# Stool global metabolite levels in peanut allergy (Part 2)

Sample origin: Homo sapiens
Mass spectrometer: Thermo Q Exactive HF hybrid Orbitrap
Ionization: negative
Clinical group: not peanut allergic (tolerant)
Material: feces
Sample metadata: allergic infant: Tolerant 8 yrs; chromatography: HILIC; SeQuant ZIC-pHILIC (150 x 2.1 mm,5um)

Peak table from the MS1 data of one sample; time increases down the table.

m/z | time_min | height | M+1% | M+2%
146.0471 | 8.09 | 9.4e4 | - | -
129.0549 | 8.09 | 8.3e4 | - | -
132.0933 | 8.09 | 7.9e4 | - | -
256.0826 | 8.09 | 6.5e4 | - | -
406.1360 | 8.09 | 6.3e4 | - | -
243.1238 | 8.09 | 5.8e4 | - | -
144.0613 | 8.09 | 5.5e4 | - | -
363.1087 | 8.09 | 4.8e4 | - | -
131.0342 | 8.12 | 1.7e5 | - | -
293.1030 | 8.12 | 1.5e5 | - | -
144.0604 | 8.12 | 6.6e4 | - | -
202.0174 | 8.12 | 6.5e4 | - | -
114.9354 | 8.12 | 6.3e4 | - | -
248.1140 | 8.12 | 5.1e4 | - | -
241.0829 | 8.12 | 4.6e4 | - | -
319.0823 | 8.14 | 1.4e5 | - | -
137.0633 | 8.14 | 1.1e5 | - | -
259.1187 | 8.14 | 8.4e4 | - | -
174.0401 | 8.14 | 6.8e4 | - | -
98.0237 | 8.14 | 6.1e4 | - | -
288.1087 | 8.14 | 6.0e4 | - | -
117.0740 | 8.14 | 5.4e4 | - | -
274.0934 | 8.17 | 1.3e5 | - | -
307.1033 | 8.17 | 1.1e5 | - | -
282.0735 | 8.17 | 1.1e5 | - | -
211.0719 | 8.17 | 8.0e4 | - | -
156.0295 | 8.17 | 7.2e4 | - | -
94.0290 | 8.17 | 7.0e4 | - | -
189.0401 | 8.20 | 2.1e5 | - | -
275.0773 | 8.20 | 1.7e5 | - | -
206.0489 | 8.20 | 1.4e5 | - | -
271.1301 | 8.20 | 1.3e5 | - | -
286.0868 | 8.20 | 1.2e5 | - | -
219.0507 | 8.20 | 1.1e5 | - | -
189.0331 | 8.20 | 1.1e5 | - | -
197.0450 | 8.20 | 9.4e4 | - | -
247.0822 | 8.20 | 9.1e4 | - | -
145.0500 | 8.20 | 8.6e4 | - | -
94.0286 | 8.20 | 7.2e4 | - | -
200.0308 | 8.20 | 7.2e4 | - | -
209.0692 | 8.20 | 7.1e4 | - | -
181.0500 | 8.20 | 6.6e4 | - | -
228.0872 | 8.20 | 6.6e4 | - | -
204.0511 | 8.20 | 6.5e4 | - | -
841.3558 | 8.20 | 6.4e4 | - | -
203.0672 | 8.20 | 6.0e4 | - | -
127.0394 | 8.20 | 5.8e4 | - | -
254.0782 | 8.20 | 5.7e4 | - | -
231.0874 | 8.20 | 5.0e4 | - | -
114.5472 | 8.22 | 2.7e5 | - | -
119.0342 | 8.22 | 1.9e5 | - | -
91.0390 | 8.22 | 1.8e5 | - | -
267.0987 | 8.22 | 1.5e5 | - | -
309.1193 | 8.22 | 1.5e5 | - | -
312.1089 | 8.22 | 1.0e5 | - | -
130.0505 | 8.22 | 1.0e5 | - | -
298.0966 | 8.22 | 8.6e4 | - | -
297.1206 | 8.22 | 6.1e4 | - | -
291.1088 | 8.22 | 5.9e4 | - | -
311.0993 | 8.22 | 5.3e4 | - | -
265.0568 | 8.22 | 5.1e4 | - | -
273.0880 | 8.22 | 4.9e4 | - | -
216.0987 | 8.22 | 4.8e4 | - | -
103.9978 | 8.22 | 4.6e4 | - | -
321.0830 | 8.22 | 4.5e4 | - | -
225.0642 | 8.25 | 1.3e5 | - | -
189.0336 | 8.25 | 1.2e5 | - | -
212.0925 | 8.25 | 1.1e5 | - | -
124.9907 | 8.25 | 1.0e5 | - | -
90.9704 | 8.25 | 9.9e4 | - | -
137.0645 | 8.25 | 9.0e4 | - | -
203.0297 | 8.25 | 6.8e4 | - | -
180.0662 | 8.25 | 5.1e4 | - | -
188.0557 | 8.25 | 4.6e4 | - | -
148.0763 | 8.28 | 1.9e5 | - | -
148.0112 | 8.28 | 1.8e5 | - | -
137.0064 | 8.28 | 9.1e4 | - | -
289.1406 | 8.28 | 7.7e4 | - | -
200.0313 | 8.28 | 6.3e4 | - | -
325.1144 | 8.28 | 5.5e4 | - | -
179.0820 | 8.28 | 4.7e4 | - | -
229.0715 | 8.30 | 1.8e5 | - | -
143.1071 | 8.30 | 1.7e5 | - | -
130.0590 | 8.30 | 1.7e5 | - | -
350.1205 | 8.30 | 1.6e5 | - | -
347.0986 | 8.30 | 1.2e5 | - | -
635.2406 | 8.30 | 1.1e5 | - | -
276.0911 | 8.30 | 1.0e5 | - | -
176.0561 | 8.30 | 9.6e4 | - | -
214.0716 | 8.30 | 7.8e4 | - | -
271.0935 | 8.30 | 7.4e4 | - | -
96.9687 | 8.30 | 6.4e4 | - | -
95.9791 | 8.30 | 6.0e4 | - | -
292.1402 | 8.30 | 5.9e4 | - | -
207.0619 | 8.30 | 5.9e4 | - | -
252.0877 | 8.30 | 5.8e4 | - | -
90.0266 | 8.30 | 5.7e4 | - | -
173.0199 | 8.30 | 5.2e4 | - | -
260.0776 | 8.33 | 2.4e5 | 17 | -
619.2455 | 8.33 | 2.3e5 | 32 | -
